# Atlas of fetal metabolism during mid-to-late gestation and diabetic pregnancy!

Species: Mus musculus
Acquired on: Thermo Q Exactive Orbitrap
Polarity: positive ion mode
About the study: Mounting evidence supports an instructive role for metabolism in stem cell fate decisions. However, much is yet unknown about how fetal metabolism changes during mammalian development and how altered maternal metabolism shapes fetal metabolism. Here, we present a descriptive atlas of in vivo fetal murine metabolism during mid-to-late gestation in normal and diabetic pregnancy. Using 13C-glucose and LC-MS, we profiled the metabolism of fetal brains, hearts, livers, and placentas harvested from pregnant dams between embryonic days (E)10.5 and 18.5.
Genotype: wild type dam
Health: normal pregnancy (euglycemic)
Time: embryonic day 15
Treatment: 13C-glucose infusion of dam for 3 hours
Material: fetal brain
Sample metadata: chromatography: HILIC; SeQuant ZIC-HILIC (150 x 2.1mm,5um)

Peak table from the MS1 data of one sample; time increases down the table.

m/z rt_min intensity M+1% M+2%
504.322 1.42 2.0e7 33 5
654.329 1.42 5.0e6 35 -
836.540 1.42 2.1e6 56 25
904.587 1.42 1.3e6 57 -
902.574 1.42 7.6e5 52 -
790.534 1.42 7.3e5 - -
884.540 1.42 7.0e5 - -
487.295 1.42 6.0e5 33 -
740.519 1.42 5.2e5 - -
750.537 1.42 4.5e5 - -
672.340 1.42 4.3e5 - -
724.525 1.42 4.3e5 - -
876.556 1.42 4.0e5 - -
774.539 1.42 3.9e5 - -
808.511 1.42 2.6e5 - -
72.703 1.42 2.5e5 - -
782.566 1.46 1.8e7 49 29
806.566 1.46 8.8e6 56 -
808.581 1.46 7.5e6 51 -
780.550 1.46 3.4e6 56 -
832.581 1.46 2.6e6 54 -
834.596 1.46 2.3e6 57 -
804.550 1.46 1.7e6 51 -
764.518 1.46 1.4e6 62 -
768.565 1.46 1.3e6 - -
638.335 1.46 1.2e6 32 -
836.610 1.46 1.2e6 52 30
86.951 1.46 9.4e5 - -
748.524 1.46 9.4e5 54 -
918.574 1.46 7.3e5 84 -
680.478 1.46 5.2e5 - -
792.549 1.46 4.9e5 59 -
89.618 1.46 4.5e5 - -
485.288 1.46 4.3e5 - -
830.567 1.46 4.3e5 60 -
89.842 1.46 3.5e5 - -
792.585 1.46 3.2e5 - -
441.786 1.46 3.2e5 - -
732.330 1.46 2.6e5 - -
90.066 1.46 2.6e5 - -
89.729 1.46 2.5e5 - -
84.731 1.46 2.4e5 - -
776.553 1.46 2.3e5 - -
732.550 1.51 4.9e7 44 20
760.581 1.51 3.9e7 47 13
758.566 1.51 2.0e7 49 -
706.535 1.51 1.3e7 40 12
730.535 1.51 9.6e6 43 -
704.519 1.51 8.2e6 43 -
786.597 1.51 6.5e6 47 25
810.597 1.51 6.0e6 50 20
81.394 1.51 2.9e6 - -
502.314 1.51 2.9e6 33 -
756.550 1.51 2.8e6 54 -
84.508 1.51 2.1e6 - -
678.503 1.51 2.1e6 40 14
754.535 1.51 1.9e6 42 -
728.519 1.51 1.5e6 37 -
619.610 1.51 1.2e6 45 -
81.505 1.51 1.2e6 - -
84.284 1.51 1.1e6 - -
338.340 1.51 1.0e6 30 -
84.620 1.51 9.9e5 - -
746.602 1.51 7.3e5 44 -
718.571 1.51 6.8e5 47 -
78.503 1.51 6.4e5 - -
702.504 1.51 6.3e5 53 -
384.770 1.51 5.4e5 - -
746.566 1.51 5.4e5 46 -
718.535 1.51 5.2e5 42 -
325.320 1.51 5.1e5 - -
81.170 1.51 4.9e5 - -
84.396 1.51 4.9e5 - -
466.174 1.51 4.8e5 - -
794.601 1.51 4.7e5 57 -
744.587 1.51 3.9e5 41 -
87.399 1.51 3.6e5 - -
351.576 1.51 3.5e5 - -
438.377 1.51 3.3e5 - -
351.242 1.51 3.2e5 - -
81.618 1.51 3.2e5 - -
570.454 1.51 2.5e5 - -
71.085 1.51 2.5e5 - -
81.617 1.51 2.3e5 - -
282.225 1.56 2.8e6 - -
591.579 1.56 2.6e6 41 -
310.309 1.56 2.4e6 19 -
282.312 1.56 1.2e6 22 -
563.512 1.56 1.1e6 - -
282.252 1.56 9.7e5 - -
593.596 1.56 8.8e5 44 -
282.400 1.56 8.6e5 27 -
280.277 1.56 7.3e5 - -
170.117 1.56 6.8e5 - -
279.158 1.56 5.4e5 - -
452.320 1.56 4.9e5 - -
394.351 1.56 4.8e5 - -
323.304 1.56 4.4e5 - -
142.122 1.56 3.7e5 - -
564.404 1.56 3.7e5 - -
589.564 1.56 3.4e5 - -
482.403 1.56 3.4e5 - -
212.200 1.56 3.4e5 - -
408.367 1.56 3.0e5 - -
72.043 1.56 2.9e5 - -
488.356 1.56 2.9e5 - -
78.615 1.56 2.6e5 - -
775.544 1.56 2.3e5 - -
282.278 1.61 5.0e8 20 2
563.549 1.61 2.4e8 40 9
280.262 1.61 1.4e8 19 2
561.533 1.61 5.1e7 41 -
297.289 1.61 1.5e7 20 -
284.293 1.61 1.4e7 22 2
298.273 1.61 6.4e6 24 -
263.236 1.61 4.8e6 19 4
559.518 1.61 4.0e6 39 -
265.251 1.61 2.5e6 24 -
243.182 1.61 1.0e6 25 -
245.225 1.61 9.5e5 21 -
70.569 1.61 9.0e5 - -
247.241 1.61 8.9e5 23 -
778.534 1.61 7.3e5 55 -
270.241 1.61 5.4e5 - -
404.218 1.61 5.2e5 43 48
140.885 1.61 5.1e5 - -
563.194 1.61 5.0e5 - -
184.169 1.61 4.9e5 - -
312.324 1.61 4.9e5 - -
83.085 1.61 4.2e5 - -
341.315 1.61 4.1e5 - -
301.320 1.61 3.6e5 - -
347.289 1.61 3.3e5 - -
300.288 1.61 3.1e5 - -
350.325 1.61 3.0e5 - -
400.304 1.61 2.9e5 - -
444.330 1.61 2.8e5 - -
327.335 1.61 2.8e5 - -
282.655 1.61 2.7e5 - -
70.065 1.61 2.7e5 - -
364.340 1.61 2.6e5 - -
293.190 1.61 2.6e5 - -
391.282 1.61 2.5e5 - -
299.257 1.61 2.4e5 - -
182.153 1.61 2.3e5 - -
537.533 1.66 2.8e7 38 7
256.262 1.66 2.4e7 17 1
299.304 1.66 2.4e7 18 2
404.205 1.66 7.3e6 25 3
278.247 1.66 5.7e6 20 13
296.257 1.66 5.1e6 21 -
294.241 1.66 2.1e6 19 -
282.221 1.66 1.6e6 - -
282.299 1.66 1.3e6 - -
282.247 1.66 1.3e6 - -
304.259 1.66 8.5e5 - -
282.408 1.66 8.2e5 - -
310.236 1.66 6.5e5 - -
387.191 1.66 5.4e5 - -
276.231 1.66 5.2e5 - -
282.239 1.66 5.0e5 - -
563.462 1.66 4.3e5 - -
72.044 1.66 4.2e5 - -
563.608 1.66 4.1e5 - -
292.226 1.66 3.9e5 - -
193.158 1.66 3.7e5 - -
254.247 1.66 3.5e5 - -
281.899 1.66 3.4e5 - -
280.283 1.66 3.2e5 - -
295.273 1.66 3.2e5 - -
211.168 1.66 3.2e5 - -
226.216 1.66 3.1e5 - -
320.255 1.66 2.7e5 - -
526.290 1.66 2.7e5 - -
563.914 1.66 2.5e5 - -
280.390 1.66 2.3e5 - -
535.518 1.70 3.2e6 39 -
228.231 1.70 2.4e6 12 -
509.502 1.70 2.3e6 34 -
387.178 1.70 1.9e6 31 -
316.283 1.70 1.4e6 25 -
314.268 1.70 1.2e6 - -
312.252 1.70 1.0e6 - -
316.319 1.70 9.7e5 26 -
198.185 1.70 5.3e5 - -
703.572 1.70 4.6e5 44 -
482.322 1.70 4.1e5 - -
420.200 1.70 3.9e5 - -
419.168 1.70 3.8e5 - -
436.195 1.70 3.3e5 - -
283.116 1.70 3.0e5 - -
247.232 1.70 2.9e5 - -
579.543 1.70 2.8e5 - -
428.372 1.70 2.7e5 - -
258.278 1.75 8.5e6 19 -
163.132 1.75 4.0e6 9 -
288.288 1.75 3.6e6 21 -
282.333 1.75 2.5e6 19 -
524.369 1.75 1.6e6 28 -
200.200 1.75 1.2e6 10 -
180.159 1.75 1.2e6 - -
511.518 1.75 1.1e6 43 -
481.471 1.75 9.7e5 29 -
522.353 1.75 9.5e5 28 -
400.340 1.75 7.4e5 - -
283.231 1.75 5.4e5 - -
225.148 1.75 5.4e5 - -
540.552 1.75 4.3e5 - -
494.322 1.75 3.7e5 - -
135.116 1.75 2.4e5 - -
496.338 1.80 5.2e6 23 6
227.163 1.80 1.4e6 11 -
186.148 1.80 9.0e5 - -
292.239 1.80 5.7e5 - -
209.153 1.80 5.0e5 - -
262.200 1.80 4.4e5 - -
91.286 1.80 4.0e5 - -
198.148 1.80 3.9e5 - -
454.291 1.80 3.8e5 - -
109.101 1.80 3.5e5 - -
230.247 1.85 1.9e7 13 -
172.133 1.85 3.4e6 11 -
171.148 1.85 5.2e5 16 -
344.226 1.85 4.7e5 - -
264.208 1.85 4.7e5 - -
212.164 1.85 4.2e5 - -
282.317 1.85 3.6e5 - -
273.289 1.85 3.3e5 - -
468.307 1.85 3.2e5 - -
372.309 1.85 3.1e5 - -
302.244 1.85 3.1e5 - -
207.137 1.85 2.4e5 - -
388.253 1.85 2.4e5 - -
135.101 1.90 2.7e6 - -
241.190 1.90 1.6e6 - -
190.143 1.90 8.7e5 - -
300.200 1.90 8.6e5 - -
152.128 1.90 7.1e5 - -
165.112 1.90 6.7e5 - -
170.153 1.90 5.4e5 - -
229.190 1.90 4.8e5 - -
182.138 1.90 3.7e5 - -
188.164 1.90 3.3e5 - -
155.106 1.90 2.6e5 - -
221.164 1.90 2.5e5 - -
192.159 1.95 1.4e8 10 -
256.174 1.95 1.3e6 - -
239.148 1.95 8.2e5 - -
302.195 1.95 5.4e5 - -
167.106 1.95 4.6e5 - -
88.075 1.95 4.5e5 - -
158.117 1.95 2.3e5 - -
201.159 2.00 1.9e7 10 -
174.148 2.00 2.1e6 - -
247.166 2.00 1.7e6 - -
184.133 2.00 1.6e6 - -
195.122 2.00 1.2e6 - -
160.133 2.00 1.2e6 - -
256.130 2.00 8.9e5 - -
185.128 2.00 6.6e5 - -
239.138 2.00 6.5e5 - -
143.106 2.00 6.4e5 - -
156.138 2.00 5.8e5 - -
204.122 2.00 5.8e5 - -
192.127 2.00 5.2e5 - -
185.117 2.00 4.5e5 - -
202.143 2.00 3.9e5 - -
223.141 2.00 2.4e5 - -
200.144 2.00 2.3e5 - -
114.091 2.05 4.7e5 - -
104.071 2.10 1.2e6 - -
385.341 2.10 4.6e5 29 -
190.107 2.10 3.7e5 12 -
342.310 2.10 3.5e5 - -
313.320 2.10 3.4e5 - -
188.127 2.15 5.9e5 9 -
282.323 2.15 2.7e5 - -
198.052 2.21 1.9e6 5 -
181.025 2.21 1.1e6 - -
222.052 2.21 2.8e5 - -
192.068 2.21 2.3e5 - -
282.307 2.26 2.4e5 - -
298.095 2.31 3.4e6 13 4
148.042 2.52 9.9e5 6 5
144.982 2.52 3.1e5 - -
123.055 2.58 6.6e6 7 -
202.179 2.58 4.3e5 11 -
153.065 2.68 2.1e6 7 1
146.026 2.73 2.0e6 6 5
250.092 2.73 2.8e5 15 -
168.065 2.95 3.0e5 8 -
232.153 3.05 1.9e6 15 23
234.076 3.31 1.1e6 - -
242.099 3.37 2.2e6 10 1
134.027 3.37 9.3e5 5 -
202.107 3.37 3.4e5 10 -
220.117 3.42 2.2e7 10 1
268.103 3.42 8.0e5 11 -
461.208 3.42 2.7e5 20 -
220.113 3.47 3.9e5 - -
258.107 3.53 4.3e5 10 -
323.180 3.53 3.1e5 15 -
192.086 3.63 3.1e5 13 -
136.061 3.68 2.3e6 6 -
132.065 3.68 8.7e5 8 4
218.138 3.74 6.9e5 - -
114.066 3.90 6.4e6 4 -
166.073 3.95 5.6e5 11 -
241.153 3.95 4.0e5 13 -
166.093 3.95 2.3e5 - -
385.195 3.95 2.2e5 16 -
166.086 4.00 4.2e7 10 -
120.081 4.00 4.8e6 8 -
158.117 4.00 2.6e6 9 -
377.172 4.00 6.4e5 17 3
226.081 4.00 3.4e5 11 -
331.163 4.00 2.4e5 29 -
298.113 4.06 4.1e5 13 -
166.109 4.06 2.6e5 10 -
302.123 4.21 7.5e5 17 -
137.080 4.21 5.6e5 6 -
240.108 4.27 3.5e5 11 -
88.076 4.32 8.9e5 4 -
262.164 4.32 2.8e5 13 -
137.045 4.37 9.3e6 6 -
86.097 4.37 2.0e6 - -
159.027 4.37 6.3e5 6 -
228.097 4.37 4.8e5 12 -
132.060 4.37 2.3e5 - -
144.101 4.42 5.4e6 8 1
268.139 4.42 3.3e6 11 1
219.097 4.42 1.1e6 20 12
343.188 4.42 5.5e5 15 4
132.107 4.42 4.0e5 - -
132.141 4.42 2.3e5 - -
132.101 4.48 5.5e7 0 -
133.105 4.48 4.0e6 3 1
162.075 4.48 2.9e6 17 13
209.091 4.48 2.3e6 11 -
204.153 4.53 5.0e5 14 16
241.078 4.53 2.8e5 22 13
132.083 4.53 2.8e5 - -
204.112 4.59 4.8e5 11 16
204.122 4.64 6.7e7 13 18
121.072 4.64 3.5e6 8 -
132.097 4.64 2.8e5 - -
132.142 4.64 2.3e5 - -
86.097 4.69 1.9e6 6 -
132.085 4.69 5.6e5 7 -
204.090 4.69 5.5e5 13 17
204.132 4.69 3.8e5 15 16
204.156 4.69 3.1e5 13 21
132.119 4.69 2.9e5 - -
370.232 4.69 2.7e5 21 -
204.151 4.69 2.6e5 - -
118.102 4.74 3.2e5 - -
204.130 4.74 3.1e5 19 -
118.081 4.74 3.0e5 - -
189.086 4.79 6.7e5 12 8
286.095 4.79 5.2e5 12 -
118.083 4.79 4.4e5 - -
150.037 4.79 2.9e5 - -
150.058 4.85 3.2e7 0 5
133.031 4.85 2.4e6 7 4
118.100 4.85 7.3e5 5 -
118.090 4.85 4.2e5 11 66
104.053 4.85 4.0e5 - -
119.083 4.85 2.4e5 - -
291.068 4.85 2.3e5 - -
118.086 4.90 6.6e7 0 -
119.089 4.90 3.6e6 2 -
151.061 4.90 2.0e6 7 5
248.148 4.90 1.8e6 16 20
361.144 4.90 4.2e5 12 8
269.087 4.90 3.9e5 14 -
150.039 4.90 2.8e5 - -
132.086 4.90 2.6e5 - -
150.052 4.90 2.5e5 - -
118.099 4.95 5.4e5 7 16
118.089 4.95 3.0e5 - -
146.059 4.95 2.5e5 11 -
227.078 5.01 8.2e5 13 -
121.072 5.01 8.0e5 - -
118.073 5.01 4.4e5 9 -
243.052 5.01 2.8e5 14 8
205.096 5.06 1.3e7 12 -
188.070 5.06 4.5e6 11 -
409.185 5.06 8.3e5 24 3
416.183 5.06 5.4e5 22 4
148.060 5.06 4.2e5 8 10
157.060 5.16 3.8e5 6 -
138.054 5.21 7.6e6 7 -
201.051 5.26 1.2e6 6 -
223.033 5.26 3.5e5 5 -
315.157 5.26 3.2e5 12 6
134.117 5.31 1.4e6 6 -
194.047 5.31 3.8e5 8 -
175.071 5.37 5.8e5 10 7
455.178 5.37 3.2e5 18 10
244.092 5.42 5.4e6 9 1
